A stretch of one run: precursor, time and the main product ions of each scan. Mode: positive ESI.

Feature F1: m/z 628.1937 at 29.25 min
206.986=9
222.981=50
240.921=4
269.211=6
341.277=100
342.320=21
343.375=5
355.169=20
371.072=90
372.026=3
389.059=3
445.120=31
547.424=6
564.885=4
583.431=5
593.206=32
609.494=3
610.367=13
611.203=16

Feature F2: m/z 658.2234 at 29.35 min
207.013=9
207.986=4
208.960=6
223.025=31
223.973=10
224.986=18
267.163=4
299.099=4
355.047=19
356.047=14
357.036=40
371.087=69
372.050=38
373.034=100
391.084=3
392.291=4
431.114=5
445.137=14
446.163=12
447.108=58
517.394=6
559.404=5
594.429=9
595.159=36
640.521=10
641.507=5

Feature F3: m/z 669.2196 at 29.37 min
194.980=10
207.140=13
283.228=15
293.239=11
311.350=23
371.131=12
393.343=14
396.292=11
400.231=10
402.215=16
409.028=11
425.344=11
458.397=10
483.377=10
484.490=64
505.487=10
521.488=12
532.575=12
544.555=10
545.507=30
570.762=10
571.612=87
575.663=11
582.428=21
593.333=18
595.394=24
606.512=43
608.803=10
609.585=15
611.404=17
613.325=76
623.699=12
624.613=22
633.672=12
650.597=31
651.501=100

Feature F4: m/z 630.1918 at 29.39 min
181.089=20
208.035=19
223.006=36
225.150=22
267.212=23
269.027=16
293.227=17
295.299=19
341.372=57
342.224=27
343.322=47
345.347=59
357.130=25
369.368=15
371.013=59
372.190=26
373.102=100
420.421=80
445.537=22
447.158=46
455.479=17
461.306=16
477.434=18
489.515=33
524.127=16
525.289=15
532.562=16
567.387=23
572.185=58
573.322=42
585.472=27
595.021=84
611.583=54
612.574=88
613.499=54
615.789=15

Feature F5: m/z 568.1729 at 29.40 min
223.130=9
227.202=3
281.061=10
282.095=12
283.037=20
297.044=8
298.105=8
299.092=21
301.005=11
307.286=3
341.208=5
363.297=4
371.080=3
376.065=8
377.246=3
393.256=4
418.006=5
427.479=3
435.688=5
452.275=3
463.196=20
481.288=14
487.512=10
488.435=4
505.363=43
507.725=4
508.398=6
510.385=3
522.484=16
523.199=100
532.613=6
533.411=6
545.989=5
549.603=4
550.385=29
551.442=23

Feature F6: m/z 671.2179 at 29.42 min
222.011=12
224.043=11
301.116=16
381.221=12
385.249=12
457.428=14
459.282=11
479.354=10
482.259=11
490.909=9
504.594=12
506.155=18
520.029=9
536.685=10
541.339=12
551.413=29
553.400=10
566.134=14
572.511=24
573.452=96
589.009=10
590.468=24
595.426=15
597.341=10
607.905=13
608.741=10
611.191=23
612.677=11
613.440=20
615.531=10
624.502=10
626.566=16
640.804=32
652.484=27
653.514=100
654.222=71

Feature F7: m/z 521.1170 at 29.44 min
123.062=7
155.134=6
194.994=7
223.003=59
236.226=10
251.302=6
281.027=100
281.909=9
283.111=6
297.124=46
299.164=17
299.870=6
339.206=7
342.190=6
374.116=18
391.658=6
414.917=10
417.138=17
427.714=13
430.211=23
445.103=6
457.558=6
461.303=24
462.881=10
463.541=8
475.435=16
476.374=32
477.237=8
485.328=21
487.356=6
489.284=10
502.592=55
503.341=93
504.352=22
505.225=16
512.416=10

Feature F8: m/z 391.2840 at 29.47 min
85.089=15
113.085=47
141.095=16
148.995=100
167.052=17
233.063=38
247.070=6
251.092=5
261.150=49
275.195=3
279.143=96
289.117=20
373.361=6

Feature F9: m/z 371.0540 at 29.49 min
129.008=9
147.002=9
195.010=19
241.105=12
259.151=32
283.077=7
295.032=9
311.132=18
312.175=3
325.276=4
326.240=3
329.014=74
353.017=20
355.114=100

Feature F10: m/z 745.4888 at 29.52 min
91.991=3
114.883=4
122.011=3
184.073=100
185.077=11
219.175=10
327.291=4
460.319=3
563.556=4
604.543=7
651.312=3
745.479=50

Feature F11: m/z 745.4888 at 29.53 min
184.060=4
203.121=5
219.089=100
219.847=4
461.360=5
504.218=3
560.268=5
604.536=17
616.415=4
621.519=3
647.426=9
672.408=5
682.612=4
685.869=3
727.439=37
728.425=53

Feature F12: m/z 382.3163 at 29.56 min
103.041=100
175.031=46
283.223=3
322.349=7
323.260=5
337.347=29
364.227=34
365.332=11

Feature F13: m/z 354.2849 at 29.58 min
103.067=100
175.028=63
266.950=10
309.251=5
336.380=9
337.246=34

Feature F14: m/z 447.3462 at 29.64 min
99.052=11
141.048=58
149.008=6
166.963=7
279.127=4
289.041=79
307.155=21
335.135=30
343.095=10
384.271=4
387.136=4
389.292=4
391.422=3
402.287=7
411.281=3
429.381=23
431.063=100
447.351=15

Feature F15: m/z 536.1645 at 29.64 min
147.065=4
149.045=50
167.055=9
221.084=12
223.063=11
239.094=6
281.051=84
299.062=100
326.965=5
341.017=11
344.976=14
359.028=15
415.036=59
503.107=9

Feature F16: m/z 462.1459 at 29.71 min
399.066=4
417.136=6
443.458=4
444.500=14
445.115=100
446.007=4

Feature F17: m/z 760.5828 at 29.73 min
183.971=100
185.043=4
281.033=9
282.125=5
283.008=6
429.126=3
430.181=5
431.084=7
503.177=4
504.149=5
505.148=13
575.513=56
619.563=5
659.436=4
742.472=17
743.497=10

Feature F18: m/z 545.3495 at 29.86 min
179.109=11
207.963=9
253.261=9
269.100=7
286.127=8
297.015=7
309.047=7
335.224=8
337.380=7
399.294=7
411.135=13
422.400=8
427.460=8
429.308=14
443.334=13
446.438=13
447.288=28
459.397=11
461.444=7
463.213=15
464.310=15
470.386=7
471.215=8
482.181=33
485.042=22
485.945=16
487.203=25
489.301=10
499.397=11
500.418=23
501.414=8
503.323=7
509.057=9
510.394=10
527.517=100
528.307=44

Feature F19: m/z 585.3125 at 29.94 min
195.009=100
278.963=5
292.979=5
300.998=4
341.328=7
372.170=14
373.117=7
374.181=11
391.277=5
399.358=5
413.347=7
427.345=4
455.315=5
467.324=6
485.333=4
486.226=5
492.395=6
496.554=4
497.265=5
504.512=8
509.319=8
521.218=5
522.400=24
523.463=6
525.406=6
526.637=5
527.333=10
529.380=4
537.358=4
539.802=8
540.512=17
543.207=5
566.903=16
567.620=29
568.521=26
574.210=4

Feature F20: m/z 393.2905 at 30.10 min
71.067=17
72.098=8
113.071=38
114.076=27
115.152=4
148.916=81
149.921=78
150.945=51
154.911=9
166.946=18
167.952=14
168.949=15
239.187=4
261.179=10
262.145=18
263.065=19
279.075=22
280.132=76
281.100=100
333.253=3
375.289=24

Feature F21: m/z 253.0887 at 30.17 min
123.114=4
137.157=4
141.148=5
169.016=10
175.132=6
177.134=5
179.199=4
183.127=5
193.053=17
195.007=47
197.053=6
208.198=3
210.965=64
217.185=17
225.181=7
235.162=100

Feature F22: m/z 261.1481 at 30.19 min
109.144=4
136.033=4
149.056=15
151.096=4
159.092=4
174.106=7
184.111=4
187.226=29
191.209=5
198.183=5
201.250=16
202.039=5
203.260=7
205.021=30
215.211=6
216.119=3
219.132=20
219.853=9
243.164=100
244.248=21

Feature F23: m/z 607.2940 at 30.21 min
216.946=14
323.200=14
413.273=100
589.515=3

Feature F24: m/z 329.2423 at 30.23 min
137.046=4
174.985=9
176.865=5
195.231=4
250.957=40
252.988=100
253.949=3
255.168=11
268.267=23
269.096=6
271.165=4
283.297=4
284.214=9
311.187=23
312.259=7

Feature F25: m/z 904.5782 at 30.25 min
459.321=8
545.133=9
603.660=18
605.681=9
619.670=14
620.324=15
647.525=9
648.679=11
674.610=9
698.668=8
700.354=8
701.704=9
710.304=9
719.723=12
720.440=8
763.308=11
778.681=8
804.700=8
817.546=100
818.493=35
819.659=9
822.423=8
841.765=12
844.934=15
845.608=23
846.507=16
856.541=21
859.610=10
860.890=8
868.528=18
869.745=11
870.684=10
872.571=20
874.511=12
886.635=42
887.660=46

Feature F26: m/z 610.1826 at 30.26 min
149.045=19
167.055=5
221.084=31
239.094=13
266.999=8
281.051=18
285.009=40
299.061=23
344.976=6
355.069=100
400.984=14
415.036=10
418.995=8

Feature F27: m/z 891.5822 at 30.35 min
219.181=34
278.158=7
440.382=20
468.148=10
475.295=9
496.405=14
505.372=12
506.389=9
507.277=8
524.328=22
552.471=19
592.428=14
607.426=26
608.248=9
630.455=8
648.356=10
663.081=7
704.726=9
706.760=48
742.609=9
756.645=14
770.589=42
786.664=13
787.631=13
804.738=26
805.696=7
806.397=9
828.740=9
832.610=13
833.617=14
843.686=8
845.662=19
846.548=7
861.640=100
873.656=63
874.643=14

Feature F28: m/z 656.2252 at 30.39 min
207.063=8
223.021=25
297.085=4
355.067=31
371.091=100
372.130=4
429.129=4
445.110=42
519.226=3
593.152=42
638.512=5

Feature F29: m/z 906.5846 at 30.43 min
97.133=5
149.046=9
184.073=41
212.022=5
221.085=14
229.957=4
239.092=6
240.821=5
245.297=5
281.052=6
299.060=8
341.018=9
348.890=5
355.070=17
359.025=9
457.218=6
465.231=15
513.228=7
676.608=5
721.494=7
819.486=100
820.481=13
832.495=7
874.084=6

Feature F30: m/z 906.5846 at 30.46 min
341.001=6
342.010=5
355.082=23
356.096=5
429.055=46
513.361=6
563.575=4
600.108=5
615.555=6
622.315=17
650.378=4
685.302=4
688.563=4
698.536=4
721.494=11
741.355=6
776.845=4
789.554=4
819.540=100
820.481=29
821.483=8
825.743=5
839.056=5
843.909=7
844.651=10
846.549=5
847.462=7
848.633=9
850.559=6
857.235=5
858.433=14
870.541=8
871.970=10
874.633=5
888.670=40
889.642=28

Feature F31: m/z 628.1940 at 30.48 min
203.095=10
223.144=5
269.289=6
341.308=100
342.288=28
342.986=3
355.208=5
371.064=14
395.434=4
433.239=4
445.127=4
493.161=3
547.430=6
564.608=7
565.446=6
568.424=5
569.532=3
570.292=3
582.779=4
583.663=8
593.321=3
609.876=7
610.546=16
611.574=9

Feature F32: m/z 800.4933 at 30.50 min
97.064=3
100.112=11
125.000=4
169.846=4
184.073=100
185.078=6
205.885=4
219.173=4
286.090=3
744.438=8
800.490=10

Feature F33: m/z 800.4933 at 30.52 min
184.078=20
409.375=6
429.272=5
451.377=5
543.358=4
561.555=6
601.724=8
615.592=65
617.107=4
620.524=4
627.865=4
659.691=31
677.628=10
682.548=6
702.801=5
713.759=8
715.284=9
718.372=4
719.839=7
721.284=4
737.398=21
739.573=6
740.557=5
741.489=8
742.570=8
744.553=25
755.782=9
756.639=8
757.801=10
764.532=11
765.513=5
768.963=4
769.658=4
781.146=6
782.574=100
783.551=17

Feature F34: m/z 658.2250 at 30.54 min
207.005=7
223.063=25
224.048=9
224.950=15
297.082=7
298.085=4
298.990=4
355.019=21
356.068=17
357.013=32
371.075=60
372.170=44
373.087=100
374.150=6
389.029=4
422.372=4
431.106=5
433.205=4
445.153=13
446.083=12
447.184=49
459.350=4
473.081=4
481.437=4
521.182=5
579.007=5
580.877=5
594.262=10
595.138=68
596.421=5
598.498=7
613.462=6
615.288=4
623.456=9
640.442=27
641.528=16

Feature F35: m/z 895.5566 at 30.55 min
219.174=29
298.180=9
371.134=4
427.197=100
459.223=6
645.364=7
677.391=17
863.530=3
895.558=64

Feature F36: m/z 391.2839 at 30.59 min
71.087=14
113.076=34
148.944=99
166.932=21
233.014=3
261.013=25
279.102=100

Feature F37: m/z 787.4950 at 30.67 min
184.020=78
184.995=3
195.186=3
219.219=6
367.230=8
502.981=13
504.238=4
524.319=10
592.664=4
601.496=16
602.599=100
603.484=4
629.471=3
644.799=4
646.488=10
689.490=3
700.562=4
702.401=3
724.417=5
727.455=7
728.501=4
729.641=8
730.546=6
743.148=5
744.659=6
769.557=29
770.518=6

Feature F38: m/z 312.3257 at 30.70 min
124.144=7
125.129=4
139.001=4
151.156=8
155.038=4
183.120=20
183.851=3
191.141=4
194.187=6
197.210=4
201.094=3
207.110=4
238.267=7
239.159=7
240.161=9
249.104=5
251.075=4
252.107=15
253.036=10
254.168=10
255.258=4
264.074=5
266.290=7
267.139=43
270.180=4
276.217=14
285.074=5
294.180=100
295.080=36

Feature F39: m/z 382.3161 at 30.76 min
103.004=100
175.028=50
322.232=6
323.180=31
324.199=4
336.306=4
337.217=26
340.339=5
341.227=18
346.043=4
364.238=39
365.286=12

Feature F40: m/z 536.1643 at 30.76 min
147.065=5
149.045=58
167.055=11
221.084=12
223.063=9
225.043=3
239.094=6
281.051=77
299.061=100
326.966=7
341.018=12
344.976=24
359.028=15
415.036=46

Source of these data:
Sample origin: Mus musculus
Mass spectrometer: LTQ Orbitrap Velos Pro
Material: lung
Method: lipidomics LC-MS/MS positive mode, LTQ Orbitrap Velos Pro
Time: 7 days
Treatment: mock inoculation (PBS)
Dataset: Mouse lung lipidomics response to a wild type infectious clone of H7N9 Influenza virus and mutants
